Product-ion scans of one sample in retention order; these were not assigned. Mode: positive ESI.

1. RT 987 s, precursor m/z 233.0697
moz=70.901; i=20
moz=85.933; i=9
moz=87.024; i=8
moz=100.005; i=6
moz=115.043; i=24
moz=122.960; i=6
moz=124.979; i=8
moz=126.929; i=27
moz=129.921; i=15
moz=132.901; i=27
moz=140.988; i=83
moz=143.082; i=95
moz=144.840; i=36
moz=158.800; i=75
moz=160.985; i=100
moz=163.131; i=6
moz=169.054; i=13
moz=173.052; i=27
moz=174.998; i=11
moz=178.858; i=12
moz=186.976; i=50
moz=205.028; i=23

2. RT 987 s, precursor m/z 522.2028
moz=68.967; i=3
moz=84.932; i=63
moz=90.971; i=7
moz=97.054; i=15
moz=99.081; i=2
moz=108.988; i=5
moz=127.006; i=39
moz=144.921; i=100
moz=325.087; i=2
moz=418.982; i=4

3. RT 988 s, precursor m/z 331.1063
moz=69.950; i=6
moz=141.030; i=5
moz=142.963; i=17
moz=160.828; i=20
moz=169.130; i=5
moz=176.953; i=6
moz=186.889; i=11
moz=194.905; i=5
moz=205.006; i=25
moz=209.066; i=10
moz=211.019; i=7
moz=223.125; i=5
moz=226.188; i=9
moz=226.988; i=71
moz=228.951; i=15
moz=229.924; i=6
moz=232.157; i=8
moz=245.052; i=100
moz=255.030; i=13
moz=258.964; i=5
moz=272.943; i=8
moz=297.113; i=7

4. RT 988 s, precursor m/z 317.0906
moz=86.008; i=27
moz=115.949; i=24
moz=129.939; i=26
moz=141.017; i=20
moz=142.980; i=16
moz=150.851; i=20
moz=156.106; i=24
moz=156.960; i=18
moz=158.816; i=18
moz=160.921; i=52
moz=174.050; i=34
moz=176.829; i=28
moz=186.101; i=20
moz=187.140; i=29
moz=200.107; i=20
moz=208.992; i=18
moz=216.071; i=17
moz=227.033; i=60
moz=244.873; i=100
moz=271.132; i=20
moz=275.187; i=39
moz=300.190; i=18

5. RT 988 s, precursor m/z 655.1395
moz=90.997; i=11
moz=97.048; i=6
moz=182.855; i=4
moz=227.099; i=8
moz=244.989; i=47
moz=245.866; i=4
moz=262.890; i=27
moz=304.967; i=100
moz=305.904; i=8
moz=316.949; i=19
moz=329.100; i=14
moz=333.234; i=6
moz=334.899; i=6
moz=358.978; i=12
moz=379.976; i=14
moz=382.470; i=6
moz=406.956; i=13
moz=421.439; i=7
moz=439.059; i=8
moz=502.753; i=5

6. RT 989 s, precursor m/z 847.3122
moz=68.909; i=10
moz=85.928; i=17
moz=97.005; i=22
moz=109.084; i=7
moz=114.978; i=4
moz=126.972; i=100
moz=127.923; i=28
moz=144.891; i=88
moz=145.952; i=15
moz=151.910; i=5
moz=162.892; i=10
moz=205.104; i=6
moz=211.105; i=5
moz=223.097; i=17
moz=241.233; i=5
moz=246.950; i=3
moz=252.846; i=3
moz=258.809; i=7
moz=271.118; i=14
moz=271.886; i=3
moz=290.172; i=4
moz=361.186; i=3

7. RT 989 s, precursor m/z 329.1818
moz=71.897; i=5
moz=86.952; i=4
moz=99.034; i=5
moz=110.017; i=4
moz=124.946; i=5
moz=139.116; i=2
moz=151.993; i=3
moz=167.059; i=6
moz=177.902; i=4
moz=184.115; i=8
moz=195.000; i=12
moz=195.990; i=4
moz=206.074; i=4
moz=215.247; i=59
moz=224.981; i=100
moz=249.136; i=6
moz=252.044; i=13
moz=253.126; i=28
moz=267.072; i=8
moz=294.229; i=5
moz=295.068; i=92

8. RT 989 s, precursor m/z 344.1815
moz=69.919; i=100
moz=71.993; i=14
moz=86.074; i=22
moz=87.924; i=11
moz=118.081; i=7
moz=125.026; i=7
moz=154.967; i=17
moz=167.090; i=17
moz=181.112; i=28
moz=183.154; i=8
moz=184.989; i=71
moz=196.014; i=10
moz=209.082; i=20
moz=213.085; i=7
moz=215.074; i=10
moz=229.138; i=80
moz=231.139; i=20
moz=237.105; i=6
moz=244.962; i=10
moz=267.055; i=9
moz=309.065; i=17
moz=327.108; i=26

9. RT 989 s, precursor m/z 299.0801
moz=71.102; i=24
moz=81.056; i=45
moz=81.932; i=30
moz=83.026; i=28
moz=106.990; i=22
moz=137.018; i=27
moz=155.950; i=32
moz=161.002; i=37
moz=176.898; i=43
moz=183.086; i=59
moz=192.935; i=26
moz=200.760; i=38
moz=207.020; i=100
moz=210.924; i=74
moz=212.976; i=40
moz=220.850; i=26
moz=222.090; i=51
moz=238.896; i=28
moz=240.976; i=33
moz=245.946; i=27
moz=256.967; i=40
moz=281.180; i=51

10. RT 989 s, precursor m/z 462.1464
moz=84.924; i=5
moz=91.040; i=12
moz=126.991; i=2
moz=140.840; i=2
moz=148.949; i=19
moz=166.989; i=10
moz=187.020; i=2
moz=223.043; i=5
moz=224.980; i=13
moz=284.954; i=3
moz=325.024; i=7
moz=340.949; i=47
moz=342.376; i=2
moz=343.126; i=3
moz=355.127; i=2
moz=358.052; i=3
moz=358.963; i=100
moz=429.179; i=7

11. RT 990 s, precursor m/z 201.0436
moz=72.080; i=39
moz=83.049; i=36
moz=83.932; i=38
moz=85.094; i=43
moz=85.968; i=22
moz=88.068; i=17
moz=93.083; i=23
moz=95.085; i=66
moz=96.984; i=19
moz=98.044; i=26
moz=109.011; i=69
moz=110.043; i=15
moz=112.930; i=23
moz=122.973; i=100
moz=127.021; i=19
moz=133.056; i=27
moz=137.001; i=36
moz=140.928; i=42
moz=147.010; i=28
moz=154.988; i=31
moz=156.112; i=32
moz=183.929; i=29

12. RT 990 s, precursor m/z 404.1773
moz=84.021; i=51
moz=85.014; i=14
moz=96.965; i=10
moz=100.943; i=50
moz=128.995; i=26
moz=129.958; i=42
moz=144.904; i=16
moz=147.033; i=57
moz=194.874; i=29
moz=203.167; i=11
moz=205.040; i=12
moz=212.068; i=77
moz=213.038; i=23
moz=213.963; i=16
moz=223.134; i=29
moz=230.073; i=16
moz=239.988; i=47
moz=241.124; i=100
moz=241.950; i=10
moz=257.116; i=48
moz=258.090; i=25
moz=386.247; i=10

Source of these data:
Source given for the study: grassland soil
MS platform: Orbitrap Fusion
Study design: Water extract of grassland soil from a prairie biological station was analysed by LC-MS as a tutorial dataset.
Preparation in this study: Soil extracted with water; analysed by LC-MS on an Orbitrap Fusion.
Method: Orbitrap Fusion
Extract: water
Setting: prairie grassland
Material: soil
Data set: Konza Prairie soil LCMS analysis
Repository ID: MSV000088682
